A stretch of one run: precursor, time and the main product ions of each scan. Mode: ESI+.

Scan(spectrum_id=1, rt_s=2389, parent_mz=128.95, data={55.0553: 88, 57.0232: 24, 62.9827: 100, 83.0865: 33})

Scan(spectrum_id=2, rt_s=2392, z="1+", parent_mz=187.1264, data={83.0864: 16, 88.0224: 100, 129.1071: 4, 187.1267: 46})

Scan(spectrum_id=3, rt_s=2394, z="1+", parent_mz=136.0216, data={62.9831: 8, 81.0706: 14, 93.0705: 5, 109.9064: 5, 136.0219: 100})

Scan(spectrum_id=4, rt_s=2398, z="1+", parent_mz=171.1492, data={71.9855: 3, 72.0453: 46, 83.0865: 9, 89.0718: 93, 171.1498: 100})

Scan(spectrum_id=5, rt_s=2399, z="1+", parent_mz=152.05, data={58.0662: 23, 59.0740: 31, 93.0707: 4, 107.0865: 6, 152.0477: 100})

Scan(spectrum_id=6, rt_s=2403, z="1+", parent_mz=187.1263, data={83.0863: 15, 88.0224: 100, 99.0795: 3, 130.9387: 4, 187.1269: 43})

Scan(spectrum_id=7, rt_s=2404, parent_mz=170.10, data={72.0453: 45, 83.0864: 6, 89.0717: 51, 130.0694: 5, 170.0966: 100})

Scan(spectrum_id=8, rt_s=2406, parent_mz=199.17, data={69.0708: 27, 74.0973: 100, 100.0764: 25, 111.1174: 19})

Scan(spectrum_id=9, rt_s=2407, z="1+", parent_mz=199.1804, data={69.0709: 21, 74.0974: 100, 100.0766: 28, 111.1175: 17, 199.1806: 31})

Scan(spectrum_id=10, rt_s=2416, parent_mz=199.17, data={69.0708: 32, 74.0974: 100, 100.0764: 22, 111.1176: 34})

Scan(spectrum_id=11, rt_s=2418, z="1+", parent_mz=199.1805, data={60.0819: 4, 69.0708: 25, 74.0973: 100, 83.0866: 5, 100.0764: 26, 111.1173: 28, 199.1809: 29})

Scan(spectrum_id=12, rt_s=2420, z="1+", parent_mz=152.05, data={58.0662: 28, 59.0739: 43, 93.0704: 5, 109.1024: 4, 152.0476: 100})

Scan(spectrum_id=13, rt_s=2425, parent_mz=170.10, data={72.0453: 26, 89.0718: 62, 92.0505: 5, 150.1521: 5, 170.0967: 100})

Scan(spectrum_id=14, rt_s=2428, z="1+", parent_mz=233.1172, data={69.0345: 13, 121.0289: 4, 144.9932: 5, 149.0601: 100, 205.1228: 60, 233.1180: 27})

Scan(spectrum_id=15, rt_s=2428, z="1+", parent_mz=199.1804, data={69.0709: 29, 74.0973: 100, 95.0614: 8, 100.0764: 22, 111.1175: 16, 154.1338: 4, 199.1806: 26})

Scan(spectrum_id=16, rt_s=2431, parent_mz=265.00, data={92.0370: 6, 100.0380: 7, 116.1546: 7, 223.9776: 31, 241.9879: 100, 256.0027: 17, 265.0036: 77})

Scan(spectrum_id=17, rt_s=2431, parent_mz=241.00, data={102.1077: 21, 173.9286: 24, 198.8402: 22, 213.9924: 100, 232.0030: 40})

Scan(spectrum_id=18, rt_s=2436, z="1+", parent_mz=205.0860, data={57.0709: 17, 116.0534: 16, 149.0237: 100, 165.8049: 4})

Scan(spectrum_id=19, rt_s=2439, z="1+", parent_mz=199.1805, data={57.0709: 3, 69.0709: 49, 74.0974: 100, 100.0763: 30, 111.1175: 51, 199.1815: 28})

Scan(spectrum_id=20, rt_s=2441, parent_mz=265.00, data={223.9776: 38, 241.9878: 100, 256.0039: 26, 265.0040: 78})

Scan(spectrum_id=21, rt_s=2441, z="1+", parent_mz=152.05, data={58.0662: 24, 59.0740: 27, 62.2009: 1, 81.1520: 2, 88.8183: 2, 89.3973: 2, 126.2271: 2, 152.0476: 100})

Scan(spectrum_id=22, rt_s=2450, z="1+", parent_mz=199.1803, data={69.0708: 30, 74.0973: 100, 83.0864: 3, 100.0762: 33, 111.1172: 30, 199.1811: 29})

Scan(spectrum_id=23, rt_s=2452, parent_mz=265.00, data={196.9672: 3, 223.9775: 39, 241.9879: 100, 256.0034: 25})

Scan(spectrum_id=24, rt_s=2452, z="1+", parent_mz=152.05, data={50.8977: 2, 58.0662: 24, 59.0740: 38, 99.0751: 2, 123.0565: 2, 152.0476: 100})

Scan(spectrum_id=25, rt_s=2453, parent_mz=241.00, data={60.0453: 16, 98.8603: 7, 153.8265: 8, 213.9926: 100, 223.9774: 47, 225.0422: 8, 232.0029: 69})

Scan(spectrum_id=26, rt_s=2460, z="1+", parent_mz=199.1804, data={69.0709: 17, 74.0973: 100, 100.0765: 32, 111.1175: 19, 199.1810: 22})

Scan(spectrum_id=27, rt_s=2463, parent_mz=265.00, data={223.9773: 38, 241.9880: 100, 256.0034: 26})

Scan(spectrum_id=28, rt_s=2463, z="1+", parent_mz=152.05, data={58.0662: 23, 59.0740: 38, 85.0889: 3, 93.1010: 3, 94.0470: 3, 124.0005: 3, 133.8551: 3, 152.0477: 100})

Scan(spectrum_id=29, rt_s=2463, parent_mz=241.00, data={60.0454: 40, 213.9934: 100, 223.9769: 60, 232.0036: 96})

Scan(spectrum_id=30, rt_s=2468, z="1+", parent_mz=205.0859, data={57.0709: 22, 116.0537: 18, 149.0236: 100})

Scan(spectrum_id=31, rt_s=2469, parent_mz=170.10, data={72.0454: 52, 83.0863: 9, 89.0718: 100, 128.9546: 5, 170.0969: 92})

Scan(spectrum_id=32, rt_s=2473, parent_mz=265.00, data={223.9771: 37, 241.9877: 100, 256.0035: 27, 265.0038: 80})

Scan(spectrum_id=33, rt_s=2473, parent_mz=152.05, data={58.0662: 32, 59.0740: 37, 89.0605: 5, 152.0477: 100})

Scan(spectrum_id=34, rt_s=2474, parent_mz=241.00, data={53.0673: 2, 60.0454: 3, 130.8673: 2, 213.9931: 28, 223.9774: 13, 228.8049: 3, 232.0039: 19, 241.0039: 100})

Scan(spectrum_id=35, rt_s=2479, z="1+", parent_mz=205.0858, data={57.0709: 14, 116.0534: 12, 149.0235: 100})

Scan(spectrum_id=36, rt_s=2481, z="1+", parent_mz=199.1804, data={69.0708: 18, 74.0974: 100, 100.0764: 29, 111.1175: 17, 199.1812: 25})

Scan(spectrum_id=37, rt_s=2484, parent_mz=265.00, data={223.9776: 32, 241.9879: 100, 256.0037: 20, 265.0038: 72})

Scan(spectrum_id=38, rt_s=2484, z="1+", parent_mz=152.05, data={58.0662: 16, 59.0740: 26, 76.0540: 4, 111.0086: 4, 152.0476: 100})

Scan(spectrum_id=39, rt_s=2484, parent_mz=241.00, data={60.0454: 2, 133.9533: 2, 213.9931: 25, 223.9773: 11, 232.0034: 14, 241.0040: 100})

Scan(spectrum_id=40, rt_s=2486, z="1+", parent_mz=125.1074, data={82.8842: 3, 87.9500: 4, 111.0213: 20, 125.1079: 100})

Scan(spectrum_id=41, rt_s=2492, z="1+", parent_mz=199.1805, data={69.0708: 17, 74.0974: 100, 100.0763: 30, 111.1171: 18, 199.1817: 27})

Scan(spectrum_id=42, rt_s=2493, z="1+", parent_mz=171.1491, data={72.0454: 54, 83.0865: 11, 89.0718: 100, 171.1496: 93})

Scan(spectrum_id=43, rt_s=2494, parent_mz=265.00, data={223.9774: 38, 241.9880: 100, 242.0126: 4, 256.0038: 26, 265.0040: 80})

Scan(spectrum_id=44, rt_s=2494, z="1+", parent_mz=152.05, data={58.0661: 25, 59.0740: 35, 71.0275: 6, 93.0705: 7, 152.0475: 100})

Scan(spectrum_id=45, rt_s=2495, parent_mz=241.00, data={70.0350: 12, 125.9348: 10, 193.2059: 11, 213.9935: 100, 223.9771: 44, 232.0036: 58})

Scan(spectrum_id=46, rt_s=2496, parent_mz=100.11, data={55.0553: 6, 59.0615: 100, 60.0454: 6, 83.0864: 11, 100.1128: 4})

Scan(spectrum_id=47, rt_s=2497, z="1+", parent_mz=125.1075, data={69.0459: 5, 111.0211: 19, 125.1078: 100})

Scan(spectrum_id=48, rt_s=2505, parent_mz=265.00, data={223.9775: 39, 241.9879: 100, 256.0038: 31})

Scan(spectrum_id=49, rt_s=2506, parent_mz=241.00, data={122.0364: 11, 171.7926: 12, 213.9922: 100, 223.9772: 28, 232.0036: 49})

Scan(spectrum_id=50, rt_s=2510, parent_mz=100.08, data={55.0553: 5, 59.0614: 100, 60.0455: 4, 83.0864: 12, 100.0764: 38})

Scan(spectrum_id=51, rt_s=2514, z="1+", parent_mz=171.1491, data={72.0453: 60, 83.0865: 12, 89.0718: 100, 171.1496: 98})

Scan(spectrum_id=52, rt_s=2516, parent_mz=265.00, data={223.9774: 29, 241.9880: 100, 256.0040: 27})

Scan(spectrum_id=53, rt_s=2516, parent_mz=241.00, data={63.8865: 11, 68.9141: 12, 213.9932: 100, 223.9783: 29, 232.0037: 82})

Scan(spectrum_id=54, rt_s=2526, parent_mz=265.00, data={223.9776: 41, 241.9879: 100, 256.0038: 28, 265.0038: 85})

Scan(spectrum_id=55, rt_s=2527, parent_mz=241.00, data={51.0557: 9, 54.9250: 10, 73.0291: 12, 156.8835: 13, 164.8227: 13, 213.9932: 100, 223.9785: 30, 232.0032: 58})

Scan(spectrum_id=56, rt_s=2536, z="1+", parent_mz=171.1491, data={72.0454: 46, 83.0865: 10, 89.0718: 100, 171.1497: 96})

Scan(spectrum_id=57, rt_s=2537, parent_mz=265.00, data={223.9773: 39, 241.9880: 100, 256.0042: 26, 265.0038: 83})

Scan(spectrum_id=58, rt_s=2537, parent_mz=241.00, data={59.0581: 4, 92.0941: 4, 165.0008: 5, 213.9932: 32, 223.9772: 6, 232.0041: 20, 241.0038: 100})

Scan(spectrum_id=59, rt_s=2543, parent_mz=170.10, data={64.9651: 4, 72.0452: 34, 83.0862: 4, 89.0717: 100, 170.0968: 37})

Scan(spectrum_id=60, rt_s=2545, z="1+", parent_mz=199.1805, data={69.0708: 19, 74.0974: 100, 100.0763: 27, 111.1176: 18, 199.1815: 28})

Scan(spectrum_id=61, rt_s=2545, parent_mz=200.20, data={69.0709: 8, 74.0974: 100, 100.0765: 33, 111.1172: 10, 200.2013: 64})

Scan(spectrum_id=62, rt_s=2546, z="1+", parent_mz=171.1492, data={72.0454: 48, 83.0865: 10, 89.0718: 100, 171.1497: 91})

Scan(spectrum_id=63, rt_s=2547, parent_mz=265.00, data={223.9776: 37, 241.9880: 100, 256.0038: 21})

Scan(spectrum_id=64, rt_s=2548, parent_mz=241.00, data={123.9728: 17, 213.9931: 100, 232.0051: 30})

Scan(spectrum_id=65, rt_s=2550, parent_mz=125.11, data={50.3874: 4, 51.1235: 4, 58.7727: 4, 69.8223: 5, 76.5020: 5, 84.7261: 5, 111.0210: 36, 125.1079: 100})

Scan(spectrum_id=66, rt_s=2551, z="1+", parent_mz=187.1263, data={83.0864: 18, 88.0224: 100, 105.0488: 4, 187.1270: 35})

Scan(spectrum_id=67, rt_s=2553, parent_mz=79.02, data={61.0117: 22, 62.0195: 4, 63.9988: 73, 76.9026: 2, 79.0221: 100})

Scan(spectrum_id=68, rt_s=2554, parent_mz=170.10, data={72.0454: 57, 75.9116: 4, 89.0717: 100, 90.0618: 5, 170.0969: 60})

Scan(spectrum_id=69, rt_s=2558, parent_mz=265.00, data={223.9774: 31, 241.9881: 100, 256.0035: 21})

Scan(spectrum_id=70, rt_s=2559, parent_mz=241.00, data={213.9937: 86, 223.9773: 100, 232.0048: 37})

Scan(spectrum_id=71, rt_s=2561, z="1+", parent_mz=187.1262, data={83.0863: 14, 88.0223: 100, 105.0491: 3, 187.1270: 47})

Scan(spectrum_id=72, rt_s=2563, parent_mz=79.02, data={61.0117: 23, 62.0194: 3, 63.9988: 73, 79.0222: 100})

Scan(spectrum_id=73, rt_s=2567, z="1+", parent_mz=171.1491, data={72.0453: 49, 83.0865: 13, 89.0717: 100, 171.1497: 87})

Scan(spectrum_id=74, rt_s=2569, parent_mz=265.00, data={223.9775: 29, 241.9878: 100, 256.0028: 22, 265.0039: 72})

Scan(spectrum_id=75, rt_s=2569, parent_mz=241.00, data={90.0715: 4, 91.0627: 3, 105.0720: 3, 213.9934: 21, 223.9769: 9, 232.0038: 16, 238.8065: 4, 241.0038: 100})

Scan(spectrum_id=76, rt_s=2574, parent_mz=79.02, data={61.0117: 24, 62.0195: 4, 63.9988: 78, 79.0221: 100})

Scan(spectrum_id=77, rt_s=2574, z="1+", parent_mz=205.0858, data={57.0709: 18, 64.9342: 3, 116.0536: 19, 149.0237: 100})

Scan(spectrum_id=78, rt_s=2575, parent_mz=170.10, data={72.0453: 48, 83.0863: 8, 89.0717: 100, 170.0968: 61})

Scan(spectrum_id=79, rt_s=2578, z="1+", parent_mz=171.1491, data={72.0453: 59, 83.0863: 10, 89.0717: 100, 171.1496: 100})

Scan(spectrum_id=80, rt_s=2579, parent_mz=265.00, data={223.9776: 39, 241.9879: 100, 256.0035: 27, 265.0040: 73})

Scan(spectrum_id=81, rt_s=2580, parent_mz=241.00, data={140.9061: 4, 155.0343: 5, 213.9935: 34, 223.9770: 6, 224.8798: 5, 232.0034: 16, 241.0037: 100})

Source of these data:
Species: Nocardioides_sp
MS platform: Q Exactive
Study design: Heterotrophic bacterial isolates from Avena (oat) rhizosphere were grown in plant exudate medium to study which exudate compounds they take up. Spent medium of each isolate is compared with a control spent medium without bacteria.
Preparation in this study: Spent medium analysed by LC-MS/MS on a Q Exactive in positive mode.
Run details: treatment: bacterial isolate incubation in plant exudates; method: Q Exactive, positive mode, LC-MS/MS; strain: URHA0020; material: spent medium
Data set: Avena isolates exudates uptake
